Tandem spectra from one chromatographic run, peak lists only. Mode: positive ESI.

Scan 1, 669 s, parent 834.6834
large (over 25%) | 834.677, 226.951, 158.964
medium (5 to 25%) | 830.468, 630.584, 437.259, 437.191, 435.240, 434.356, 430.872, 422.235, 421.230, 421.175, 362.920, 362.883, 268.090, 184.078, 162.981

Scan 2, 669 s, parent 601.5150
large (over 25%) | 601.513
medium (5 to 25%) | 422.228, 421.218, 319.254, 305.239, 203.047, 135.001
small (up to 5%) | 337.262, 201.131, 191.110

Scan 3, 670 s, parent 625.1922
large (over 25%) | 622.030, 421.232
medium (5 to 25%) | 623.029, 621.992, 540.000, 475.992, 455.988, 423.240, 422.236, 421.148, 322.148, 321.144, 229.142, 226.950, 225.061, 221.057, 221.020, 146.976

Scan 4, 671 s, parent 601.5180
large (over 25%) | 601.515
medium (5 to 25%) | 319.259, 305.247
small (up to 5%) | 599.508, 421.224, 334.282, 322.331, 321.153, 320.270, 306.249, 306.219, 273.212, 134.962

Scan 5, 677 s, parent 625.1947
large (over 25%) | 622.018, 422.234, 421.232
medium (5 to 25%) | 623.360, 623.025, 540.016, 477.985, 415.975, 322.144, 321.132, 229.156, 229.131, 226.949, 223.068, 203.042, 177.016, 158.960, 146.971

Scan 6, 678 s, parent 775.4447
large (over 25%) | 421.232, 377.202
medium (5 to 25%) | 706.642, 422.231, 378.211, 322.147, 321.139, 221.053, 146.980
small (up to 5%) | 706.591, 573.234, 505.248, 437.248, 423.247, 379.211, 277.121, 184.067, 158.963

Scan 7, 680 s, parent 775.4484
large (over 25%) | 421.231, 377.208
medium (5 to 25%) | 706.641, 422.227, 378.206, 321.142
small (up to 5%) | 707.645, 707.590, 423.263, 423.220, 422.181, 322.152, 226.949, 221.057, 203.046, 162.049, 158.959, 134.992

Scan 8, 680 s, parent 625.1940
large (over 25%) | 622.032, 422.226, 421.235, 321.138
medium (5 to 25%) | 623.026, 540.015, 477.996, 475.988, 321.102, 229.146, 226.950, 146.977
small (up to 5%) | 541.013, 423.244, 322.112, 289.956, 216.922, 207.223

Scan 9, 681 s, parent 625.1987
large (over 25%) | 622.024, 421.231
medium (5 to 25%) | 623.045, 622.996, 558.010, 541.032, 477.987, 422.232, 413.966, 321.139, 278.267, 229.141, 221.039, 207.035, 158.962, 149.020, 146.979
small (up to 5%) | 455.991

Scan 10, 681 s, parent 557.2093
large (over 25%) | 422.230, 421.229, 321.146
medium (5 to 25%) | 554.567, 491.168, 423.210, 322.150, 321.083, 221.053, 203.047, 164.989, 146.981, 146.953, 135.000
small (up to 5%) | 555.581, 555.440, 422.172, 421.136

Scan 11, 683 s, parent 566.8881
large (over 25%) | 421.228, 226.950, 158.962
medium (5 to 25%) | 521.249, 453.257, 422.244, 294.926, 227.955, 162.048
small (up to 5%) | 421.140, 399.247, 362.911, 321.147, 228.951, 226.906, 176.983, 170.165, 166.096

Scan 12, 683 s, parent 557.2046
large (over 25%) | 421.230, 321.145
medium (5 to 25%) | 554.512, 422.237, 422.192, 221.059, 203.040, 146.981
small (up to 5%) | 555.563, 554.552, 355.078, 322.140, 321.084, 226.962, 216.169, 164.989, 141.092, 134.083

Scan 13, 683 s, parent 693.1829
large (over 25%) | 421.228
medium (5 to 25%) | 690.582, 689.576, 422.240, 377.207, 321.141, 299.179, 226.956, 216.921, 203.044, 146.962
small (up to 5%) | 423.225, 327.223, 322.146, 321.239, 291.160, 270.974, 146.982

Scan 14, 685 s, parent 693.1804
large (over 25%) | 422.240, 421.230
medium (5 to 25%) | 691.568, 690.560, 490.102, 423.233, 421.114, 321.141, 299.178, 284.951, 226.940, 221.049, 216.911, 203.053, 159.965, 158.960, 146.984
small (up to 5%) | 205.015

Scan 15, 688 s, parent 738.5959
large (over 25%) | 671.613, 670.609
medium (5 to 25%) | 672.614
small (up to 5%) | 672.539, 421.225

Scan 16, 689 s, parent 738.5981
large (over 25%) | 671.612, 670.607
medium (5 to 25%) | 672.610
small (up to 5%) | 421.220

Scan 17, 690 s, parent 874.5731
large (over 25%) | 670.604, 226.948, 158.962
medium (5 to 25%) | 672.616, 671.609, 227.953
small (up to 5%) | 671.442, 235.065, 228.955, 226.795, 160.966, 159.960

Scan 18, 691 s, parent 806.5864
large (over 25%) | 671.614, 670.610
medium (5 to 25%) | 672.617
small (up to 5%) | 672.546, 671.438, 670.459

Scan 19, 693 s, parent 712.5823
large (over 25%) | 645.598, 644.597
medium (5 to 25%) | 646.606
small (up to 5%) | 645.457, 644.415, 421.230

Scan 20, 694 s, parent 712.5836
large (over 25%) | 645.597, 644.594
medium (5 to 25%) | 646.606
small (up to 5%) | 645.474, 644.408, 421.231

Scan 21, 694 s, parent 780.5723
large (over 25%) | 645.600, 644.597
medium (5 to 25%) | 646.603
small (up to 5%) | 645.437, 422.232, 421.238

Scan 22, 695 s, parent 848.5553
large (over 25%) | 644.591, 226.950, 158.962
medium (5 to 25%) | 645.606, 645.572, 421.246, 421.191, 159.957, 158.920
small (up to 5%) | 646.546, 644.475, 644.433, 451.287, 264.273, 227.952

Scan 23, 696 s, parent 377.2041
large (over 25%) | 377.206, 321.140, 277.119, 221.055
medium (5 to 25%) | 322.129, 318.195, 278.116, 277.059, 221.017, 177.021, 146.975, 141.087
small (up to 5%) | 375.286, 357.255, 305.268, 241.174, 203.047, 133.973

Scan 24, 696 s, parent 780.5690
large (over 25%) | 645.598, 644.593
medium (5 to 25%) | 646.605, 421.223
small (up to 5%) | 647.609, 644.451, 423.231, 422.232

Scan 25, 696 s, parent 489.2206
large (over 25%) | 421.230, 321.142, 146.981
medium (5 to 25%) | 422.236, 322.144, 321.101, 221.054, 203.046
small (up to 5%) | 487.406, 487.309, 423.239, 321.060, 262.074, 223.006, 222.050, 164.993, 149.116

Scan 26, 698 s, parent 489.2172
large (over 25%) | 421.229, 321.137
medium (5 to 25%) | 423.238, 422.232, 322.150, 221.057, 203.036, 146.984
small (up to 5%) | 422.149, 323.142, 322.079, 146.953, 142.943, 141.083, 136.075, 135.011

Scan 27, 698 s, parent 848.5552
large (over 25%) | 644.601, 226.950, 158.964
medium (5 to 25%) | 645.604, 645.558, 644.503, 421.230, 159.965, 146.980
small (up to 5%) | 646.587, 645.496, 599.466, 355.084, 226.898, 184.077, 148.941

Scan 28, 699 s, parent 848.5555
large (over 25%) | 644.595, 226.951, 158.963
medium (5 to 25%) | 645.598, 159.970
small (up to 5%) | 723.512, 646.620, 645.450, 644.506, 604.952, 453.248, 421.238, 321.229, 295.163, 246.185, 228.958, 226.894, 146.979

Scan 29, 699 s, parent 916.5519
large (over 25%) | 226.951, 158.963
medium (5 to 25%) | 645.606, 644.595, 294.936
small (up to 5%) | 912.757, 851.691, 710.515, 451.200, 450.203, 421.217, 267.146, 227.940, 163.030

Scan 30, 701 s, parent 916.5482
large (over 25%) | 226.951, 158.963
medium (5 to 25%) | 644.591, 294.940
small (up to 5%) | 852.690, 851.742, 851.674, 645.625, 645.580, 644.514, 452.222, 450.219, 230.972, 227.951, 226.893

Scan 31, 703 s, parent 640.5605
large (over 25%) | 640.553, 421.234, 359.302, 358.302, 311.289, 283.264
medium (5 to 25%) | 638.615, 638.574, 573.214, 505.239, 438.250, 437.251, 422.232, 421.202, 358.231, 321.152, 312.301, 284.285

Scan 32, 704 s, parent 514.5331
large (over 25%) | 514.529
medium (5 to 25%) | 319.781, 299.141, 237.116, 226.953, 199.070, 177.008, 176.070, 118.120, 114.060
small (up to 5%) | 257.254, 106.941

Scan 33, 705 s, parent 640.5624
large (over 25%) | 505.237, 437.269, 421.242, 358.306, 311.296, 283.255
medium (5 to 25%) | 438.273, 437.220, 421.165, 359.310, 358.259, 321.142, 284.258, 284.171, 283.215, 239.083, 228.957, 187.001

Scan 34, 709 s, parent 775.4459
large (over 25%) | 421.230, 377.204
medium (5 to 25%) | 505.245, 423.232, 422.235, 421.144, 378.206, 321.143, 203.043
small (up to 5%) | 706.609, 377.133, 322.138, 277.118, 221.054, 184.065, 146.978

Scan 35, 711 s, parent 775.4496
large (over 25%) | 421.229, 377.199, 321.145
medium (5 to 25%) | 422.229, 378.210
small (up to 5%) | 706.585, 644.610, 639.532, 505.261, 423.240, 422.172, 421.100, 375.245, 322.157, 277.116, 227.952, 184.076, 146.977

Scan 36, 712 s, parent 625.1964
large (over 25%) | 623.034, 622.031, 421.232, 321.145, 264.268
medium (5 to 25%) | 621.922, 540.026, 422.232, 422.195, 282.286, 265.278, 264.226, 229.134, 226.952, 221.054, 158.964, 146.979, 135.003

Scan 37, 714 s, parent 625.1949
large (over 25%) | 622.032, 421.233, 321.141, 264.269
medium (5 to 25%) | 623.031, 539.996, 477.997, 423.235, 422.233, 422.188, 413.968, 321.111, 282.282, 229.141, 226.952, 225.118, 221.057, 207.027

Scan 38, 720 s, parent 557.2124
large (over 25%) | 421.231, 321.142
medium (5 to 25%) | 554.540, 422.229, 422.206, 422.168, 322.141, 221.048, 158.964, 146.980
small (up to 5%) | 555.556, 554.361, 283.137, 204.050, 177.008, 149.016, 135.001

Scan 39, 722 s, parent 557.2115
large (over 25%) | 422.240, 421.231, 321.141
medium (5 to 25%) | 422.194, 322.143, 279.808, 226.950, 221.049, 146.983
small (up to 5%) | 554.562, 423.241, 423.196, 422.299, 215.958, 203.026, 158.187, 154.143, 141.081

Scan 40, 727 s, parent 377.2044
large (over 25%) | 377.205, 321.139, 277.111, 146.980
medium (5 to 25%) | 375.259, 322.140, 278.126, 221.055, 203.042, 172.979, 141.087
small (up to 5%) | 375.223, 374.382, 322.106, 321.206, 309.206, 221.014, 142.082

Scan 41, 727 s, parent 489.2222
large (over 25%) | 421.232, 321.143
medium (5 to 25%) | 422.232, 322.142, 321.079, 221.055, 216.920, 203.047, 158.966, 146.979
small (up to 5%) | 487.364, 487.303, 427.296, 321.996, 226.947, 158.943, 141.091, 108.083

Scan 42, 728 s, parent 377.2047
large (over 25%) | 377.209, 321.142, 277.114, 221.050
medium (5 to 25%) | 354.232, 223.126, 222.047, 221.021, 218.153, 203.044, 177.023, 164.986, 158.967, 146.977, 146.946, 141.084, 141.066, 134.994

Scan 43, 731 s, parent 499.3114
large (over 25%) | 226.949, 158.963, 101.069
medium (5 to 25%) | 453.255, 453.206, 199.064, 184.071, 102.124, 102.072
small (up to 5%) | 497.372, 464.296, 299.154, 228.960, 184.886, 169.938, 159.969, 159.113, 104.105

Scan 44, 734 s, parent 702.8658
large (over 25%) | 226.950
medium (5 to 25%) | 362.926, 184.072, 158.963
small (up to 5%) | 430.909, 294.940, 227.954

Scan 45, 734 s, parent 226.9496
large (over 25%) | 164.988, 162.993
medium (5 to 25%) | 184.111, 172.982

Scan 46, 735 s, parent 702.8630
large (over 25%) | 226.950, 184.072
medium (5 to 25%) | 430.912, 362.924, 158.963
small (up to 5%) | 294.938, 227.951, 185.075

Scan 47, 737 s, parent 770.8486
large (over 25%) | 226.950
medium (5 to 25%) | 430.911, 421.228, 362.921, 158.962
small (up to 5%) | 294.936, 228.957, 227.953, 226.892, 184.069, 158.937

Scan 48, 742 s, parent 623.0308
large (over 25%) | 623.032, 540.001, 477.991
medium (5 to 25%) | 558.014, 541.008, 475.994, 457.988, 455.984, 415.973, 413.977, 393.969, 373.967, 351.962, 331.954, 291.941, 290.929, 289.944, 287.947

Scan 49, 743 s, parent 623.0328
large (over 25%) | 623.032, 558.015, 540.005, 477.988
medium (5 to 25%) | 541.008, 475.997, 457.987, 455.984, 415.974, 413.976, 395.963, 393.969, 373.962, 353.958, 351.949, 331.953, 289.946, 287.951

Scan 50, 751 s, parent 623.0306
large (over 25%) | 623.031, 558.011, 540.005, 477.990
medium (5 to 25%) | 541.009, 478.986, 475.994, 457.977, 455.988, 415.973, 413.978, 393.968, 351.957, 331.954, 289.942
small (up to 5%) | 353.959, 333.949, 290.930

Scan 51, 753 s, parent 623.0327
large (over 25%) | 623.031, 558.017, 540.005, 477.987
medium (5 to 25%) | 559.026, 541.010, 475.991, 457.984, 455.986, 415.975, 413.979, 393.968, 351.957, 331.947, 289.946
small (up to 5%) | 478.976, 373.959, 349.971

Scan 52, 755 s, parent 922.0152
large (over 25%) | 922.014
medium (5 to 25%) | 644.010, 421.229, 301.140
small (up to 5%) | 790.007, 757.310, 594.828, 457.086, 453.942, 302.148, 184.085

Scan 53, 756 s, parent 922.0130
large (over 25%) | 922.014
medium (5 to 25%) | 644.013, 421.216, 301.144
small (up to 5%) | 790.013, 677.969, 603.619, 448.829, 177.011

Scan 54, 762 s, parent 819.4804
large (over 25%) | 421.234
medium (5 to 25%) | 422.232, 422.202, 321.144
small (up to 5%) | 527.913, 482.097, 423.227, 421.127, 399.240, 338.976, 322.139, 321.102, 256.072, 221.058, 199.033, 184.073, 177.015, 132.981

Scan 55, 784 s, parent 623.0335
large (over 25%) | 623.031, 558.017, 540.004, 477.990, 475.994, 393.970
medium (5 to 25%) | 559.027, 541.008, 478.983, 457.979, 455.989, 415.972, 413.976, 395.968, 353.953, 351.958, 331.954, 289.941

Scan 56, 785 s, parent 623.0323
large (over 25%) | 623.032, 558.018, 540.005, 477.988
medium (5 to 25%) | 559.022, 541.008, 475.993, 457.986, 455.988, 415.971, 413.976, 393.968, 351.962, 331.953, 289.947
small (up to 5%) | 478.986, 291.940, 269.934

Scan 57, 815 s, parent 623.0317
large (over 25%) | 623.032, 558.016, 540.005, 477.989
medium (5 to 25%) | 559.023, 541.009, 475.993, 457.981, 455.989, 415.970, 413.978, 393.971, 351.961, 331.953, 289.945, 269.937
small (up to 5%) | 291.941, 287.946

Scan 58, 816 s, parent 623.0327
large (over 25%) | 623.032, 558.018, 540.007, 477.987
medium (5 to 25%) | 559.022, 541.006, 475.993, 457.983, 455.986, 415.971, 413.977, 393.969, 353.953, 351.962, 331.953, 289.939
small (up to 5%) | 329.956, 125.989

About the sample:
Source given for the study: animalia
MS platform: maXis
Preparation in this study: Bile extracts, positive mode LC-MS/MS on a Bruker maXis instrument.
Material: bile
Method: positive mode LC-MS/MS, maXis
Project: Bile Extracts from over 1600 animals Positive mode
